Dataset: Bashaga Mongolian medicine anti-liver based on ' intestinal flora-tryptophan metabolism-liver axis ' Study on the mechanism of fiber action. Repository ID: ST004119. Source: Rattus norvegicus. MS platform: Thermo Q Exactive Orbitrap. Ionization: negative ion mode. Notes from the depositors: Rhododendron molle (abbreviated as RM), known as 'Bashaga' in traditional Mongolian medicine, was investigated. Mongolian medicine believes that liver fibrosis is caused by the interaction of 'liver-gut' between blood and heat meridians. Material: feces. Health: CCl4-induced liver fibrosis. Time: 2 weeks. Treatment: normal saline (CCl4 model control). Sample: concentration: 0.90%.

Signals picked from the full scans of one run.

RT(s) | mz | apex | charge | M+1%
734 | 186.0301 | 2.2e4 | - | -
734 | 180.0307 | 1.8e4 | - | -
736 | 244.8964 | 3.5e5 | - | -
736 | 197.9056 | 2.3e5 | - | -
736 | 146.9207 | 2.0e5 | - | -
736 | 142.9229 | 2.0e5 | - | -
736 | 250.8915 | 1.3e5 | - | -
736 | 109.0030 | 8.5e4 | - | -
736 | 560.8585 | 8.4e4 | - | -
736 | 188.9031 | 7.5e4 | - | -
736 | 184.9140 | 7.4e4 | - | -
736 | 606.4818 | 7.1e4 | - | -
736 | 175.0252 | 7.0e4 | - | -
736 | 397.2263 | 6.8e4 | - | -
736 | 115.9533 | 6.8e4 | - | -
736 | 114.0084 | 6.1e4 | - | -
736 | 266.0432 | 5.8e4 | - | -
736 | 927.7367 | 2.0e4 | - | -
738 | 169.0146 | 2.9e5 | - | -
738 | 243.8940 | 2.4e5 | - | -
738 | 132.0191 | 1.3e5 | - | -
738 | 139.9282 | 9.9e4 | - | -
738 | 187.0253 | 8.7e4 | - | -
738 | 645.8359 | 8.5e4 | - | -
738 | 378.1569 | 7.5e4 | - | -
738 | 236.9789 | 6.2e4 | - | -
738 | 164.0092 | 5.6e4 | - | -
738 | 537.8736 | 5.5e4 | - | -
738 | 237.8390 | 4.9e4 | - | -
738 | 245.0214 | 4.6e4 | - | -
738 | 582.9462 | 2.9e4 | - | -
738 | 145.0144 | 2.2e4 | - | -
738 | 322.8935 | 1.9e4 | - | -
740 | 162.9127 | 3.9e5 | - | -
740 | 383.1894 | 3.8e5 | - | -
740 | 106.0033 | 2.6e5 | - | -
740 | 121.9983 | 1.4e5 | - | -
740 | 140.0243 | 8.0e4 | - | -
740 | 145.9177 | 8.0e4 | - | -
740 | 150.9904 | 7.6e4 | - | -
